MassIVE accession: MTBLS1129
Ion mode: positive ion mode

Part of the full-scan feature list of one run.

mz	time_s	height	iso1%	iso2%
481.441	202	5.1e3	-	-
943.898	202	4.9e3	-	-
998.690	203	1.7e4	-	-
998.813	203	1.5e4	-	-
697.676	203	5.0e3	-	-
742.194	203	4.6e3	-	-
489.313	203	4.1e3	-	-
537.795	203	8.2e3	55	-
742.205	203	4.4e3	-	-
530.316	204	1.1e4	-	-
677.364	204	8.1e3	62	-
531.324	204	7.9e3	36	-
674.884	204	2.1e4	63	-
834.414	204	1.4e4	96	-
272.936	204	8.0e3	-	-
569.266	204	7.8e3	89	-
663.892	204	7.2e3	81	-
218.151	204	5.1e3	-	-
809.910	204	4.1e3	80	-
556.613	204	6.1e3	105	-
587.283	205	7.6e3	-	-
586.781	205	2.4e4	-	-
586.532	205	1.9e4	88	-
670.614	205	5.4e3	111	-
696.901	205	2.4e4	60	-
781.701	205	1.5e4	119	-
587.278	205	8.1e3	-	-
685.910	205	7.5e3	75	-
388.192	205	5.8e3	-	-
991.434	205	4.6e3	-	-
203.064	206	1.4e4	14	-
699.376	206	8.5e3	72	-
583.093	206	8.4e3	-	-
728.608	206	5.1e3	53	-
991.501	206	5.0e3	-	-
583.490	206	4.5e3	-	-
218.974	206	4.1e3	-	-
553.332	206	4.0e3	-	-
608.261	206	6.6e3	104	-
728.853	206	4.5e3	-	-
447.215	206	1.8e4	-	-
446.965	206	1.8e4	49	-
582.968	206	1.4e4	133	-
557.955	206	1.2e4	94	-
590.290	206	8.8e3	104	-
892.916	206	6.4e3	-	-
456.706	206	6.1e3	-	-
456.451	206	5.8e3	65	-
602.938	206	4.4e3	97	-
718.374	206	4.2e3	-	-
708.289	207	2.0e4	69	-
707.945	207	2.0e4	37	-
708.944	207	6.9e3	-	-
695.302	207	6.0e3	117	-
708.424	207	5.5e3	-	-
884.926	207	4.9e3	104	-
702.625	207	4.2e3	60	-
720.601	207	4.1e3	109	-
485.290	207	4.0e3	-	-
718.909	207	2.5e4	60	-
721.392	207	7.9e3	68	-
540.705	207	4.2e3	76	-
623.551	207	4.2e3	-	-
202.014	207	4.0e3	-	-
623.290	207	5.7e3	-	-
615.706	207	2.1e4	-	-
615.903	207	1.9e4	-	-
615.507	207	1.2e4	-	-
769.373	207	1.2e4	54	-
769.624	207	9.4e3	-	-
413.695	207	7.7e3	49	-
513.256	207	7.2e3	-	-
513.422	207	6.3e3	-	-
769.119	207	5.7e3	59	-
788.428	207	5.0e3	57	-
615.699	208	2.0e4	-	-
616.105	208	1.3e4	-	-
697.062	208	6.0e3	-	-
740.924	208	2.5e4	67	-
743.405	208	8.2e3	40	-
729.934	208	6.8e3	81	-
498.318	208	5.2e3	-	-
499.963	208	7.4e3	79	-
573.285	208	5.9e3	61	-
492.634	208	5.5e3	74	-
494.284	208	5.5e3	72	-
498.310	208	4.9e3	83	-
395.172	208	4.4e3	-	-
304.248	209	9.5e3	-	-
743.577	209	5.0e3	-	-
595.061	209	4.1e3	-	-
229.142	209	4.0e3	-	-
748.741	209	2.1e4	123	-
578.541	209	1.1e4	-	-
764.061	209	1.0e4	-	-
571.541	209	7.9e3	-	-
578.293	209	7.9e3	96	-
765.416	209	7.1e3	80	-
756.063	209	5.6e3	47	-
571.295	209	5.5e3	-	-
761.721	209	5.5e3	-	-
756.729	209	4.6e3	-	-
764.396	209	4.1e3	-	-
762.938	209	2.3e4	65	-
763.723	209	1.7e4	-	-
514.638	209	9.3e3	71	-
512.987	209	8.2e3	87	-
507.312	209	7.1e3	82	-
749.731	209	6.7e3	-	-
751.948	209	6.5e3	68	-
508.963	209	6.4e3	80	-
795.749	209	4.5e3	68	-
414.187	210	1.1e4	41	-
789.418	210	6.4e3	-	-
126.992	210	4.8e3	-	-
759.382	210	4.3e3	77	-
229.139	210	4.0e3	-	-
737.395	210	1.1e4	93	-
748.384	210	6.4e3	91	-
331.210	210	8.5e3	18	-
787.429	210	7.3e3	69	-
523.638	210	6.3e3	73	-
780.227	210	5.6e3	-	-
218.977	210	4.5e3	-	-
504.917	210	4.1e3	-	-
784.950	211	2.2e4	67	-
529.309	211	1.2e4	85	-
527.662	211	1.1e4	74	-
331.206	211	8.5e3	18	-
779.894	211	8.4e3	-	-
521.990	211	7.1e3	71	-
779.727	211	5.5e3	124	-
705.583	211	5.4e3	56	-
668.768	211	5.0e3	-	-
98.985	211	4.5e3	-	-
530.611	211	4.5e3	-	-
773.960	211	4.3e3	101	-
528.960	211	4.2e3	-	-
316.054	211	2.0e4	-	-
318.878	211	1.4e4	-	-
188.919	211	1.3e4	-	-
273.955	211	1.1e4	-	-
280.095	211	7.0e3	-	-
259.989	211	5.1e3	-	-
272.936	211	8.8e3	-	-
692.736	211	6.6e3	-	-
692.536	211	6.6e3	-	-
692.943	211	5.0e3	-	-
538.314	212	8.0e3	70	-
887.962	212	6.0e3	101	-
543.637	212	4.8e3	-	-
887.790	212	4.2e3	147	-
804.485	212	2.5e4	76	-
806.965	212	1.7e4	72	-
543.987	212	1.6e4	68	-
542.337	212	1.3e4	82	-
536.662	212	8.3e3	68	-
545.983	212	5.5e3	-	-
809.439	212	5.4e3	93	-
545.288	212	4.7e3	-	-
795.970	212	4.0e3	97	-
831.453	213	4.6e3	82	-
558.314	213	4.4e3	-	-
826.499	213	2.0e4	78	-
558.661	213	1.7e4	66	-
557.018	213	1.5e4	92	-
828.975	213	1.3e4	81	-
712.048	213	9.1e3	122	-
827.501	213	7.2e3	-	-
171.148	213	5.9e3	-	-
552.981	213	5.3e3	-	-
126.996	213	4.5e3	-	-
551.340	213	6.7e3	88	-
552.989	213	5.3e3	90	-
257.975	213	4.2e3	-	-
920.157	214	1.3e4	19	-
919.899	214	1.3e4	-	-
626.646	214	7.3e3	110	-
678.575	214	6.7e3	-	-
920.653	214	6.2e3	175	-
847.969	214	5.4e3	-	-
743.911	214	5.0e3	-	-
843.010	214	5.0e3	-	-
743.715	214	4.9e3	-	-
929.638	214	4.8e3	-	-
535.288	214	4.7e3	65	-
843.217	214	4.6e3	-	-
678.974	214	4.6e3	-	-
842.814	214	4.5e3	-	-
929.887	214	4.2e3	-	-
678.369	214	4.2e3	-	-
848.511	214	1.5e4	86	-
648.765	214	9.9e3	60	-
613.997	214	9.2e3	112	-
635.978	214	7.9e3	92	-
601.041	214	6.7e3	-	-
919.651	214	6.4e3	-	-
554.261	214	5.9e3	66	-
678.772	214	5.6e3	-	-
470.238	214	5.2e3	56	-
567.663	214	5.2e3	79	-
910.667	214	5.0e3	-	-
916.416	214	4.4e3	-	-
369.844	214	4.4e3	67	-
629.794	214	4.2e3	-	-
574.634	214	4.2e3	-	-
925.394	214	4.1e3	-	-
273.951	214	4.1e3	-	-
571.689	214	1.3e4	87	-
850.991	214	1.2e4	67	-
574.992	214	6.8e3	83	-
921.486	214	6.6e3	-	-
879.128	214	6.4e3	176	-
737.353	214	6.3e3	60	-
566.009	214	6.1e3	79	-
470.486	214	5.2e3	-	-
779.733	214	4.9e3	-	-
572.982	214	4.5e3	-	-
895.019	214	4.3e3	93	-
573.340	214	1.4e4	81	-
590.285	214	6.3e3	-	-
790.055	214	4.1e3	-	-
588.012	215	1.4e4	88	-
586.363	215	1.3e4	86	-
870.525	215	1.2e4	74	-
873.000	215	7.9e3	82	-
587.665	215	4.3e3	-	-
580.690	215	5.8e3	75	-
589.671	215	5.7e3	-	-
758.878	215	4.5e3	-	-
758.547	216	7.5e3	-	-
199.187	216	4.6e3	-	-
641.318	216	4.0e3	-	-
695.883	216	2.4e4	73	-
476.908	216	1.4e4	80	-
602.688	216	1.2e4	84	-
601.042	216	1.2e4	86	-
714.855	216	1.1e4	73	-
707.372	216	1.0e4	19	-
613.345	216	8.8e3	64	-
758.706	216	5.6e3	-	-
602.333	216	4.6e3	-	-
725.838	216	4.5e3	-	-
595.362	216	4.4e3	94	-
919.277	216	4.4e3	-	-
707.867	216	4.2e3	46	-
885.412	216	1.9e4	-	-
885.159	216	1.8e4	78	-
723.717	216	1.5e4	-	-
900.146	216	1.3e4	102	-
723.312	216	9.7e3	43	-
892.538	216	9.0e3	88	-
279.092	216	8.7e3	-	-
720.313	216	6.6e3	-	-
913.627	216	5.4e3	-	-
236.168	216	5.1e3	-	-
604.335	216	5.0e3	-	-
904.387	217	2.3e4	16	-
904.134	217	2.1e4	74	-
885.421	217	1.9e4	-	-
723.512	217	1.8e4	17	-
723.709	217	1.7e4	-	-
890.656	217	1.6e4	93	-
890.904	217	1.6e4	58	-
900.391	217	1.4e4	57	-
723.915	217	1.3e4	-	-
903.885	217	1.2e4	81	26
884.912	217	9.1e3	-	-
866.656	217	8.9e3	-	-
885.910	217	8.6e3	-	-
890.408	217	8.1e3	-	-
619.346	217	8.0e3	-	-
724.111	217	7.9e3	-	-
606.783	217	7.9e3	-	-
866.400	217	7.9e3	73	-
606.532	217	6.7e3	72	-
720.517	217	6.7e3	-	-
899.884	217	6.6e3	-	-
720.719	217	6.1e3	-	-
909.627	217	6.0e3	-	-
795.722	217	5.6e3	-	-
913.872	217	5.3e3	-	-
472.275	217	5.0e3	-	-
607.297	217	4.9e3	86	-
607.554	217	4.8e3	-	-
720.919	217	4.8e3	-	-
731.304	217	4.7e3	-	-
910.140	217	4.3e3	-	-
731.097	217	4.0e3	-	-
617.365	217	1.0e4	78	-
615.717	217	9.5e3	100	-
808.374	217	6.4e3	124	-
149.059	217	1.5e4	-	-
914.550	217	6.2e3	83	-
295.048	217	4.6e3	-	-
619.021	217	4.4e3	-	-
655.808	218	1.1e4	121	-
525.255	218	8.7e3	-	-
874.075	218	4.9e3	137	-
659.735	218	4.1e3	-	-
656.060	218	1.6e4	51	-
525.052	218	1.3e4	-	-
524.854	218	9.1e3	-	-
312.154	218	6.0e3	-	-
525.455	218	5.5e3	-	-
632.038	218	8.4e3	86	-
630.390	218	8.0e3	90	-
676.068	219	4.1e3	-	-
272.936	219	8.7e3	-	-
456.185	219	7.0e3	50	-
234.206	219	4.4e3	-	-
645.062	219	6.6e3	90	-
331.204	219	5.1e3	-	-
218.151	219	5.0e3	-	-
648.380	219	4.3e3	-	-
257.975	219	4.3e3	-	-
659.741	220	5.8e3	-	-
176.554	220	4.1e3	-	-
236.999	220	5.9e3	-	-
661.393	220	5.4e3	102	-
273.951	220	4.3e3	-	-
718.684	220	1.5e4	120	-
533.017	220	6.5e3	-	-
711.355	220	4.5e3	49	-
528.523	220	4.2e3	57	-
709.351	221	2.2e4	121	-
532.517	221	2.1e4	-	-
704.026	221	1.3e4	133	-
716.679	221	4.8e3	102	-
674.746	221	4.4e3	-	-
528.771	221	4.0e3	37	-
532.268	221	1.8e4	75	-
542.003	221	6.2e3	37	-
541.755	221	5.1e3	79	-
689.350	223	2.3e4	109	-
527.005	223	1.1e4	32	-
664.340	223	1.1e4	28	-
526.754	223	9.3e3	76	-
701.998	223	8.1e3	116	-
665.009	223	7.7e3	-	-
218.974	223	4.2e3	-	-
452.550	224	7.3e3	77	-
659.345	225	1.1e4	81	-
678.319	225	6.0e3	76	-
337.228	225	4.1e3	-	-
608.815	225	4.0e3	67	-
257.975	225	4.1e3	-	-
670.336	225	4.2e3	40	-
272.936	226	8.2e3	-	-
914.494	226	4.2e3	-	-
761.912	227	7.8e3	71	-
914.088	227	7.6e3	-	-
914.296	227	6.0e3	-	-
761.742	227	5.8e3	109	-
913.888	227	5.0e3	-	-
782.571	227	5.1e3	-	-
385.147	228	1.5e4	17	-
273.951	228	4.0e3	-	-
505.722	228	8.5e3	48	-
204.174	229	5.2e3	-	-
218.974	229	4.0e3	-	-
255.945	230	1.3e4	-	-
315.178	230	4.7e3	-	-
272.936	231	8.2e3	-	-
273.955	232	4.2e3	-	-
353.232	232	9.9e3	22	-
393.222	232	6.9e3	-	-
317.211	232	4.7e3	-	-
970.992	232	5.4e3	84	-
758.568	233	6.6e3	-	-
784.584	233	5.6e3	-	-
126.991	234	5.1e3	-	-
786.605	235	6.7e3	-	-
257.979	236	4.0e3	-	-
177.950	236	5.3e3	-	-
760.582	236	1.6e4	-	-
782.564	236	8.8e3	-	-
399.769	236	6.5e3	-	-
667.363	237	4.0e3	69	-
758.559	237	6.4e3	-	-
218.977	238	4.1e3	-	-
808.582	238	4.1e3	-	-
257.975	238	4.1e3	-	-
783.570	238	4.2e3	-	-
761.586	239	7.3e3	-	-
236.999	239	5.2e3	-	-
786.599	240	8.0e3	52	-
316.054	241	1.5e4	-	-
318.877	241	1.4e4	-	-
188.920	241	1.4e4	-	-
280.094	241	6.9e3	-	-
273.951	241	4.0e3	-	-
272.936	242	8.2e3	-	-
779.733	243	5.9e3	159	-
846.785	244	6.0e3	166	-
846.952	245	7.9e3	83	-
761.587	245	5.7e3	36	-
989.851	245	4.5e3	-	-
848.301	247	4.6e3	-	-
989.514	247	9.8e3	102	-
